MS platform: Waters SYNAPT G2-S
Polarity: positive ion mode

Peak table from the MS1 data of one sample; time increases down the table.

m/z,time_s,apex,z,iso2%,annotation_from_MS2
104.050,119,1.2e4,-,-,
367.064,119,1.2e4,-,-,
307.127,119,1.1e4,-,-,
173.081,119,9.6e3,-,-,
229.119,119,9.1e3,-,-,
255.135,119,8.0e3,-,-,
269.112,119,7.5e3,-,-,
172.097,119,7.0e3,-,-,
381.079,119,7.0e3,-,-,
130.051,119,6.2e3,-,-,
178.051,119,5.9e3,-,-,
116.071,119,5.0e3,-,-,
267.134,119,4.2e3,-,-,
110.072,119,4.0e3,-,-,
277.117,119,3.8e3,-,-,
156.077,119,3.7e3,-,-,
254.101,119,3.2e3,-,-,
238.107,119,3.1e3,-,-,
186.020,119,3.0e3,-,-,
146.061,122,2.9e5,-,-,
316.176,122,1.4e5,-,-,
144.081,122,9.2e4,-,-,
118.066,122,8.1e4,-,-,
205.098,122,4.4e4,-,-,
151.039,122,3.9e4,-,-,
132.103,122,2.0e4,-,-,
302.196,122,1.9e4,-,-,
343.100,122,1.8e4,-,-,
159.092,122,1.7e4,-,-,
344.207,122,1.5e4,-,-,
134.061,122,1.2e4,-,-,
281.149,122,1.1e4,-,-,
399.126,122,1.0e4,-,-,
115.055,122,9.9e3,-,-,
137.060,122,8.7e3,-,-,
245.099,122,7.7e3,-,-,
286.140,122,7.0e3,-,-,
136.040,122,6.9e3,-,-,
160.077,122,6.4e3,-,-,
139.039,122,6.4e3,-,-,
326.132,122,6.1e3,-,-,
123.045,122,5.3e3,-,-,
269.150,122,5.0e3,-,-,
120.045,122,4.8e3,-,-,
326.161,122,4.4e3,-,-,
360.202,122,3.7e3,-,-,
128.071,122,3.5e3,-,-,
257.101,122,3.5e3,-,-,
183.113,122,3.3e3,-,-,
117.071,122,3.1e3,-,-,
173.056,122,2.9e3,-,-,
340.149,122,2.4e3,-,-,
306.985,122,2.0e3,-,-,
317.121,127,3.5e4,-,-,
395.095,127,1.6e4,-,-,
162.056,127,1.3e4,-,-,
197.129,127,1.0e4,-,-,
346.223,127,1.0e4,-,-,
166.087,127,9.7e3,-,-,
147.044,127,9.2e3,-,-,
165.055,127,8.2e3,-,-,
127.039,127,6.7e3,-,-,
263.139,127,6.0e3,-,-,
237.074,127,5.8e3,-,-,
427.157,127,4.5e3,-,-,
327.141,127,4.4e3,-,-,
425.142,127,4.1e3,-,-,
210.113,127,3.8e3,-,-,
403.158,127,3.0e3,-,-,
195.064,127,2.7e3,-,-,
208.098,127,2.4e3,-,-,
252.085,127,2.2e3,-,-,
243.121,127,1.9e3,-,-,
145.103,130,2.6e3,-,-,
191.107,130,2.2e3,-,-,
377.144,135,3.9e4,-,-,
385.147,135,2.6e4,1,-,
225.073,135,9.7e3,-,-,
381.116,135,9.1e3,1,-,
439.158,135,5.3e3,-,-,
152.071,135,4.2e3,-,-,
149.060,135,4.0e3,-,-,
325.126,135,3.5e3,-,-,
209.116,135,3.4e3,-,-,
227.126,135,2.9e3,-,-,
285.131,135,2.9e3,-,-,
197.080,135,2.6e3,-,-,
289.125,135,2.6e3,-,-,
205.086,135,2.5e3,-,-,
225.124,135,2.2e3,-,-,
379.100,135,2.1e3,-,-,
259.110,135,2.0e3,-,-,
130.051,139,2.2e5,-,-,
243.134,139,1.0e5,-,-,
129.067,139,3.2e4,-,-,
136.076,139,2.7e4,-,-,
247.108,139,2.2e4,-,-,
147.078,139,2.0e4,-,-,
226.107,139,1.8e4,-,-,
134.061,139,1.3e4,-,-,
263.103,139,1.1e4,-,-,
401.141,139,8.4e3,-,-,
177.055,139,6.4e3,-,-,
207.065,139,6.0e3,-,-,
220.098,139,5.8e3,-,-,
174.055,139,5.2e3,-,-,
164.071,139,2.4e3,-,-,
287.101,144,2.3e5,-,-,
118.066,144,2.0e5,-,-,
202.048,144,1.6e5,-,-,
265.117,144,1.5e5,1,3,C13H16N2O4 [M+H]+
123.045,144,1.9e4,-,-,
397.110,144,1.5e4,-,-,
272.093,144,1.5e4,-,-,
330.192,144,1.3e4,-,-,
395.095,144,1.0e4,-,-,
281.099,144,1.0e4,-,-,
263.090,144,6.6e3,-,-,
309.132,144,6.0e3,-,-,
425.178,144,5.7e3,1,-,
467.190,144,5.2e3,-,-,
385.111,144,4.6e3,-,-,
429.209,144,4.5e3,-,-,
289.106,144,3.8e3,-,-,
311.147,144,3.6e3,-,-,
353.158,144,3.1e3,-,-,
417.138,144,2.7e3,-,-,
313.162,144,2.0e3,-,-,
551.169,147,2.9e5,-,-,
375.137,147,3.9e4,-,-,
340.176,147,1.5e4,-,-,
342.191,147,1.2e4,-,-,
147.044,147,1.0e4,-,-,
229.105,147,8.7e3,-,-,
221.079,147,7.9e3,-,-,
326.197,147,5.1e3,-,-,
137.060,147,5.0e3,-,-,
183.102,147,4.1e3,-,-,
443.188,147,3.3e3,-,-,
165.091,147,2.7e3,-,-,
167.107,147,2.7e3,-,-,
137.097,147,2.5e3,-,-,
179.107,147,2.1e3,-,-,
295.152,147,2.0e3,-,-,
384.135,147,2.0e3,-,-,
173.134,147,1.8e3,-,-,
283.116,151,5.9e4,-,-,
350.087,151,7.4e3,-,-,
199.022,151,6.1e3,-,-,
311.183,151,2.4e3,-,-,
189.092,151,2.2e3,-,-,
302.197,156,3.4e4,1,-,
361.122,156,1.3e4,1,-,
239.089,156,1.2e4,-,-,
367.137,156,4.9e3,-,-,
219.063,156,4.3e3,-,-,
263.021,156,3.7e3,-,-,
563.170,159,3.2e6,1,-,
225.110,159,4.0e4,1,-,
135.045,159,1.8e4,-,-,
150.038,159,7.0e3,-,-,
369.153,159,6.8e3,-,-,
149.097,159,3.1e3,-,-,
269.136,159,2.6e3,-,-,
241.105,164,2.6e4,-,-,
266.102,164,9.7e3,-,-,
328.212,164,8.9e3,1,-,
119.086,164,2.3e3,-,-,
235.170,167,2.5e4,-,-,
451.194,167,1.1e4,-,-,
374.085,167,9.3e3,-,-,
383.131,167,9.3e3,-,-,
130.066,167,7.5e3,-,-,
429.211,167,6.4e3,-,-,
133.065,167,4.5e3,-,-,
423.163,167,4.2e3,-,-,
163.007,167,4.0e3,-,-,
105.071,167,3.6e3,-,-,
207.100,167,3.0e3,-,-,
217.159,167,2.2e3,-,-,
593.180,172,3.4e4,-,-,
317.122,172,2.4e3,-,-,
121.029,176,4.0e4,-,-,
251.089,176,2.3e3,-,-,
297.130,176,2.0e3,-,-,
375.137,179,2.8e5,-,-,
279.132,179,1.5e5,-,-,
257.150,179,1.3e5,-,-,
178.033,179,5.4e4,1,4,
150.038,179,2.8e4,1,-,
344.207,179,2.3e4,-,-,
240.123,179,1.7e4,-,-,
130.050,179,1.7e4,-,-,
427.193,179,1.0e4,-,-,
137.060,179,8.9e3,-,-,
129.067,179,6.6e3,-,-,
223.093,179,6.5e3,-,-,
221.079,179,6.3e3,-,-,
175.148,179,5.3e3,-,-,
161.059,179,3.4e3,-,-,
133.101,179,3.2e3,-,-,
109.065,179,3.1e3,-,-,
471.221,179,2.8e3,-,-,
307.115,179,2.2e3,-,-,
345.127,184,3.9e5,-,-,
239.089,184,4.2e4,-,-,
314.085,184,2.0e4,1,-,
399.126,184,1.1e4,-,-,
368.112,184,8.8e3,-,-,
197.081,184,5.3e3,-,-,
135.081,184,2.7e3,-,-,
359.143,188,2.3e5,1,-,C19H23N2O3S+
425.114,188,7.0e3,-,-,
463.157,188,4.3e3,-,-,
265.105,188,3.2e3,-,-,
467.152,188,2.6e3,-,-,
151.076,188,2.6e3,-,-,
211.131,188,2.6e3,-,-,
469.167,188,2.4e3,1,-,
191.107,192,2.9e3,-,-,
123.081,192,2.0e3,1,-,
291.131,196,1.4e4,-,-,
269.149,196,7.4e3,-,-,
107.050,196,3.6e3,-,-,
449.178,196,2.8e3,-,-,
311.146,196,2.1e3,-,-,
153.055,196,1.8e3,-,-,
272.186,201,1.8e4,-,-,
330.228,201,7.2e3,1,-,
130.066,201,1.9e3,-,-,
273.167,201,1.8e3,-,-,
417.148,204,1.7e4,1,-,
345.152,204,1.2e4,-,-,
387.162,204,6.6e3,1,-,
279.131,204,4.0e3,-,-,
577.185,204,4.0e3,-,-,
287.147,204,3.9e3,-,-,
473.199,204,3.8e3,-,-,
439.129,204,2.6e3,-,-,
385.147,208,3.5e4,1,-,
332.243,208,8.9e3,-,-,
209.115,208,5.5e3,1,-,
407.130,208,4.3e3,1,-,
181.087,212,1.9e4,-,-,
135.081,212,1.0e4,-,-,
237.043,212,6.3e3,-,-,
429.186,212,3.4e3,-,-,
163.076,212,3.3e3,-,-,
383.131,212,2.9e3,-,-,
469.179,212,2.6e3,-,-,
235.170,212,2.5e3,-,-,
330.137,212,2.3e3,-,-,
140.069,212,2.3e3,-,-,
375.137,216,3.6e4,-,-,
462.233,216,1.1e4,1,-,
225.110,216,8.2e3,-,-,
447.198,216,2.7e3,-,-,
170.061,221,1.9e5,-,-,
115.055,221,8.7e3,-,-,
221.081,221,4.1e3,-,-,
401.114,221,3.1e3,-,-,
316.211,221,2.4e3,-,-,
113.964,224,2.9e3,-,-,
191.107,224,2.2e3,-,-,
302.197,229,8.2e3,-,-,
483.147,229,6.6e3,-,-,
130.066,229,3.3e3,-,-,
383.131,232,4.3e4,1,-,
207.101,232,3.9e3,-,-,
481.132,232,3.9e3,-,-,
269.137,232,2.9e3,-,-,
271.152,232,2.0e3,-,-,
313.162,232,1.9e3,-,-,
121.102,232,1.8e3,-,-,
241.069,236,1.3e4,-,-,
233.118,236,6.3e3,-,-,
425.145,236,3.5e3,-,-,
189.092,236,2.3e3,-,-,
185.115,236,2.3e3,-,-,
215.107,236,2.1e3,-,-,
273.076,240,1.4e4,-,-,
421.147,244,4.5e3,-,-,
180.103,244,2.8e3,-,-,
454.208,244,2.4e3,-,-,
311.147,244,2.4e3,-,-,
332.095,249,1.2e4,-,-,
265.105,249,5.3e3,1,-,
471.183,249,2.6e3,-,-,
476.190,249,2.4e3,-,-,
278.175,249,2.3e3,-,-,
509.163,252,3.1e4,-,-,
227.059,252,1.2e4,-,-,
333.132,252,5.0e3,-,-,
431.133,252,2.2e3,-,-,
251.125,252,2.0e3,1,-,
409.147,260,3.1e3,-,-,
130.066,264,3.5e4,-,-,
315.129,264,1.2e4,-,-,
280.087,264,3.5e3,-,-,
185.024,264,3.4e3,-,-,
265.122,264,2.6e3,-,-,
155.060,264,2.4e3,-,-,
369.152,269,1.2e6,1,-,
293.147,269,9.6e5,1,1,
271.166,269,2.8e5,1,2,
311.149,269,1.0e5,1,-,C16H23O6+
130.050,269,5.6e4,-,-,
254.139,269,3.7e4,-,-,
385.124,269,3.4e4,-,-,
129.066,269,2.9e4,-,-,
147.077,269,2.7e4,-,-,
135.117,269,2.7e4,-,-,
265.143,269,2.6e4,-,-,
125.097,269,2.0e4,1,-,
193.121,269,1.9e4,-,-,
107.086,269,1.8e4,-,-,
391.134,269,1.6e4,-,-,
247.133,269,1.5e4,-,-,
275.127,269,1.1e4,-,-,
276.121,269,1.0e4,-,-,
101.072,269,8.8e3,-,-,
142.123,269,8.7e3,-,-,
231.138,269,5.1e3,-,-,
118.066,269,4.2e3,-,-,
105.071,269,3.5e3,-,-,
172.977,269,3.3e3,-,-,
141.019,269,2.9e3,-,-,
163.112,269,2.8e3,-,-,
159.117,269,2.8e3,-,-,
219.138,269,2.7e3,-,-,
310.086,269,2.6e3,-,-,
143.086,269,2.4e3,-,-,
165.128,269,2.3e3,-,-,
445.149,269,2.3e3,-,-,
205.123,269,2.2e3,-,-,
184.559,269,2.2e3,-,-,
199.022,269,2.1e3,-,-,
171.080,269,2.1e3,-,-,
133.102,269,2.0e3,-,-,
177.127,269,1.9e3,-,-,
145.102,269,1.8e3,-,-,
128.063,269,1.8e3,-,-,
429.173,272,4.0e4,1,4,
253.142,272,4.4e3,-,-,
149.133,272,3.3e3,-,-,
147.117,272,3.0e3,-,-,
469.205,272,2.7e3,-,-,
221.078,272,2.7e3,-,-,
223.073,277,3.6e3,-,-,
450.175,280,2.3e3,-,-,
387.137,285,3.8e5,-,-,
369.152,285,2.0e5,1,-,
178.032,285,1.7e4,-,-,
356.095,285,1.6e4,-,-,
391.133,285,1.3e4,-,-,
311.149,285,1.2e4,-,-,
385.122,285,9.2e3,-,-,
293.138,285,8.2e3,1,-,
296.074,285,5.4e3,-,-,
135.117,285,5.0e3,-,-,
265.143,285,4.9e3,-,-,
333.131,285,4.7e3,-,-,
247.133,285,3.3e3,-,-,
286.201,285,2.4e3,-,-,
291.120,285,2.2e3,-,-,
121.065,292,2.5e3,-,-,
167.070,292,2.2e3,-,-,
401.153,297,8.1e4,-,-,
195.913,297,4.2e3,-,-,
330.228,300,4.2e4,1,-,
449.178,300,5.3e3,-,-,
452.191,300,2.7e3,-,-,
303.086,305,5.3e4,1,3,
267.121,305,5.2e4,1,-,
501.100,305,1.6e4,1,-,
209.117,305,6.6e3,-,-,
283.086,305,3.5e3,-,-,
289.102,305,3.1e3,-,-,
177.056,305,2.7e3,-,-,
191.107,305,2.4e3,-,-,
153.019,305,2.3e3,-,-,
298.049,305,1.9e3,-,-,
297.167,308,3.0e3,-,-,
181.086,308,1.9e3,-,-,
190.934,313,2.1e3,-,-,
407.166,320,3.1e3,-,-,
286.202,324,6.2e5,1,-,
227.128,324,2.1e4,-,-,
249.110,324,3.6e3,-,-,
308.184,324,3.3e3,-,-,
345.127,328,1.0e4,-,-,
136.022,328,3.4e3,-,-,
150.038,328,2.2e3,-,-,
223.095,328,2.0e3,-,-,
332.095,328,1.9e3,-,-,
463.157,333,7.3e4,-,-,
170.061,333,1.9e4,-,-,
363.105,333,1.5e4,-,-,
247.133,333,9.1e3,-,-,
123.081,333,2.8e3,-,-,
